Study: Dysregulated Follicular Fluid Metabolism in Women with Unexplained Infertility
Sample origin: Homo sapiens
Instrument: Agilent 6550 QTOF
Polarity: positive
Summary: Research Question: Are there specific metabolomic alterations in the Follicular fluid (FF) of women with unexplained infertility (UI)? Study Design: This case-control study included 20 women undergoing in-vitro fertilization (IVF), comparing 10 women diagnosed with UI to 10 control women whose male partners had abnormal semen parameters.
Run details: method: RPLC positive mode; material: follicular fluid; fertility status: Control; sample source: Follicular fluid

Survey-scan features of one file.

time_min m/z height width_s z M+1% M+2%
7.68 385.2333 4.4e3 36 - - -
7.68 373.2349 3.9e3 66 - - -
7.68 332.2748 3.1e3 25 - - -
7.68 451.2788 3.0e3 71 - - -
7.68 371.1964 2.6e3 29 - - -
7.68 364.2839 2.3e3 22 - - -
7.68 158.1148 2.0e3 26 - - -
7.68 403.2301 2.0e3 45 - - -
7.68 402.3154 1.9e3 19 - - -
7.68 769.5323 1.7e3 20 - - -
7.68 334.2399 1.6e3 46 - - -
7.73 335.2768 1.3e4 29 1 21 -
7.73 459.2714 1.1e4 36 - - -
7.73 361.2334 1.0e4 43 1 28 -
7.73 508.3785 5.9e3 27 1 36 -
7.73 293.1781 5.3e3 35 - - -
7.73 480.3532 4.7e3 29 - - -
7.73 380.3332 4.4e3 32 - - -
7.73 536.4091 3.7e3 27 - - -
7.73 267.1729 3.6e3 40 - - -
7.73 247.2040 3.6e3 46 - - -
7.73 200.1998 2.7e3 29 - - -
7.73 339.1701 2.4e3 24 - - -
7.73 476.3226 2.4e3 29 - - -
7.73 259.1671 2.3e3 64 - - -
7.73 466.2902 2.2e3 24 - - -
7.73 237.1584 2.1e3 39 - - -
7.73 283.1737 1.9e3 13 - - -
7.73 536.3299 1.9e3 19 - - -
7.77 387.1802 1.1e4 86 1 26 -
7.77 384.3082 1.1e4 59 - - -
7.77 301.2141 7.4e3 43 - - -
7.77 392.2758 7.3e3 71 - - -
7.77 480.3981 6.4e3 62 1 34 -
7.77 165.1261 6.4e3 82 - - -
7.77 346.2733 6.1e3 96 1 37 -
7.77 237.2197 5.8e3 67 - - -
7.77 423.2695 4.5e3 34 - - -
7.77 446.3434 4.2e3 30 - - -
7.77 275.1977 3.8e3 62 - - -
7.77 418.3122 3.0e3 29 - - -
7.77 375.2622 2.8e3 17 - - -
7.77 202.1764 2.6e3 78 - - -
7.77 312.2014 2.5e3 35 - - -
7.77 177.1625 2.1e3 29 - - -
7.84 456.3264 1.2e4 37 - - -
7.84 127.0229 5.9e3 168 - - -
7.84 219.2092 3.7e3 67 - - -
7.84 395.3596 3.5e3 29 - - -
7.84 296.2543 2.6e3 36 - - -
7.84 467.2789 2.6e3 27 - - -
7.84 217.1029 1.6e3 49 - - -
7.89 457.3259 1.2e4 66 - - -
7.89 401.2876 6.1e3 30 - - -
7.89 258.2771 6.0e3 40 - - -
7.89 256.2125 5.5e3 109 - - -
7.89 447.2027 3.9e3 26 - - -
7.89 302.2195 2.9e3 26 - - -
7.89 492.2595 2.8e3 51 - - -
7.89 240.2306 2.2e3 42 - - -
7.89 139.1111 2.1e3 81 - - -
7.89 223.1661 1.7e3 49 - - -
7.89 151.1468 1.7e3 17 - - -
7.94 490.3506 8.8e3 55 1 33 -
7.94 311.1947 7.7e3 38 - - -
7.94 251.1775 4.8e3 52 - - -
7.94 424.3584 4.6e3 36 - - -
7.94 363.2486 3.7e3 52 - - -
7.94 351.2481 3.6e3 61 - - -
7.94 473.2464 2.8e3 20 - - -
7.94 300.2872 2.5e3 61 - - -
7.94 302.1892 2.4e3 40 - - -
7.94 349.2328 2.4e3 52 - - -
7.94 271.0769 2.3e3 29 - - -
7.94 175.0146 2.3e3 23 - - -
7.94 204.1222 1.9e3 49 - - -
8.01 379.2982 1.2e4 58 1 30 -
8.01 383.2771 1.1e4 33 1 31 -
8.01 319.2241 1.0e4 55 1 24 -
8.01 387.2476 3.6e3 33 - - -
8.01 318.2965 3.5e3 40 - - -
8.01 162.1118 3.4e3 132 - - -
8.01 346.3259 2.4e3 41 - - -
8.01 243.0999 2.1e3 39 - - -
8.01 167.1050 2.0e3 26 - - -
8.06 311.1241 6.8e3 43 - - -
8.06 217.1935 6.0e3 49 - - -
8.06 175.1470 5.5e3 115 - - -
8.06 410.3226 5.0e3 36 - - -
8.06 193.1574 4.5e3 55 - - -
8.06 438.3508 4.1e3 23 - - -
8.06 261.2192 3.7e3 61 - - -
8.06 425.2739 3.3e3 38 - - -
8.06 355.2023 3.0e3 29 - - -
8.06 984.5251 2.9e3 17 - - -
8.06 165.0890 2.8e3 75 - - -
8.11 303.2300 1.3e4 45 1 25 -
8.11 340.2812 9.3e3 39 - - -
8.11 111.0797 4.0e3 74 - - -
8.11 449.3449 3.8e3 79 - - -
8.11 352.2434 3.8e3 33 - - -
8.11 250.2152 3.6e3 23 - - -
8.11 307.1887 3.4e3 23 - - -
8.11 467.2929 3.2e3 17 - - -
8.11 375.2846 2.8e3 23 - - -
8.11 243.2085 2.5e3 33 - - -
8.11 462.2772 2.5e3 33 - - -
8.11 434.2410 2.3e3 81 - - -
8.17 251.1985 1.4e4 35 1 21 -
8.17 243.1734 7.4e3 42 - - -
8.17 374.3210 6.2e3 58 - - -
8.17 149.1312 5.3e3 38 - - -
8.17 298.2715 4.9e3 35 - - -
8.17 335.2175 3.5e3 43 - - -
8.17 548.2452 3.3e3 19 - - -
8.17 329.1693 2.6e3 16 - - -
8.17 195.1340 2.2e3 26 - - -
8.17 273.2586 2.0e3 23 - - -
8.23 433.3247 1.1e4 78 1 36 -
8.23 147.1159 9.7e3 115 - - -
8.23 446.3561 8.8e3 19 1 32 -
8.23 474.3181 6.9e3 29 - - -
8.23 309.2388 5.0e3 71 - - -
8.23 330.2470 4.2e3 29 - - -
8.23 363.2179 3.5e3 20 - - -
8.23 529.2743 2.8e3 16 - - -
8.23 390.2672 2.5e3 32 - - -
8.23 369.2408 2.3e3 13 - - -
8.28 157.1001 1.2e4 35 - - -
8.28 342.2976 1.1e4 41 - - -
8.28 492.3052 6.7e3 41 - - -
8.28 484.3791 6.3e3 28 - - -
8.28 467.3537 5.8e3 32 - - -
8.28 353.2626 5.2e3 31 - - -
8.28 409.2727 5.1e3 52 1 43 -
8.28 412.3373 5.1e3 28 - - -
8.28 853.6243 4.9e3 22 1 56 -
8.28 389.2641 4.8e3 31 - - -
8.28 343.2233 4.8e3 55 - - -
8.28 256.2981 4.6e3 38 - - -
8.28 851.6089 4.5e3 22 1 54 -
8.28 330.2975 3.8e3 29 - - -
8.28 552.3483 3.8e3 22 - - -
8.28 457.3621 3.6e3 25 - - -
8.28 307.2243 3.1e3 55 - - -
8.28 498.3650 3.1e3 19 - - -
8.28 504.3816 3.0e3 25 - - -
8.28 375.2536 2.8e3 35 - - -
8.28 350.3026 2.8e3 26 - - -
8.28 434.2698 2.7e3 81 - - -
8.28 464.3329 2.4e3 20 - - -
8.28 267.2285 2.2e3 39 - - -
8.33 117.0692 1.5e4 38 - - -
8.33 305.2452 9.5e3 32 1 27 -
8.33 448.2905 5.1e3 22 - - -
8.33 285.2197 4.9e3 48 - - -
8.33 311.2541 4.7e3 64 - - -
8.33 366.2988 4.7e3 41 - - -
8.33 528.4064 4.6e3 25 - - -
8.33 448.3701 4.4e3 22 - - -
8.33 420.3111 4.1e3 35 - - -
8.33 452.3313 4.1e3 22 - - -
8.33 365.2650 3.8e3 41 - - -
8.33 214.2150 3.4e3 23 - - -
8.33 524.3187 3.0e3 16 - - -
8.33 325.2730 3.0e3 22 - - -
8.33 354.2972 3.0e3 25 - - -
8.33 349.2734 2.6e3 15 - - -
8.33 359.2073 2.3e3 21 - - -
8.33 352.3164 2.3e3 25 - - -
8.39 329.2454 9.3e3 77 - - -
8.39 371.2550 7.6e3 29 1 41 -
8.39 360.2307 5.8e3 25 - - -
8.39 388.3387 5.5e3 29 - - -
8.39 259.2037 5.3e3 48 - - -
8.39 254.2464 5.1e3 42 - - -
8.39 285.2390 4.8e3 29 - - -
8.39 293.2443 4.4e3 64 - - -
8.39 511.3799 4.1e3 25 - - -
8.39 574.2598 3.8e3 12 - - -
8.39 269.2454 3.6e3 32 - - -
8.39 403.2304 3.6e3 25 - - -
8.39 319.2819 3.4e3 15 - - -
8.39 369.3118 3.1e3 35 - - -
8.39 506.4144 3.1e3 18 - - -
8.39 409.3030 2.9e3 74 - - -
8.39 453.3343 2.7e3 48 - - -
8.39 425.2129 2.7e3 15 - - -
8.39 564.3003 2.6e3 12 - - -
8.39 339.2268 2.6e3 12 - - -
8.43 476.3694 1.5e4 74 1 38 -
8.43 441.2604 1.2e4 29 1 32 -
8.43 500.2718 9.3e3 22 1 38 -
8.43 550.2742 9.0e3 25 - - -
8.43 363.3052 8.8e3 38 - - -
8.43 540.3615 7.6e3 25 1 33 -
8.43 504.4367 6.9e3 18 - - -
8.43 364.3386 5.9e3 25 - - -
8.43 344.2131 5.3e3 31 - - -
8.43 283.2600 5.0e3 24 - - -
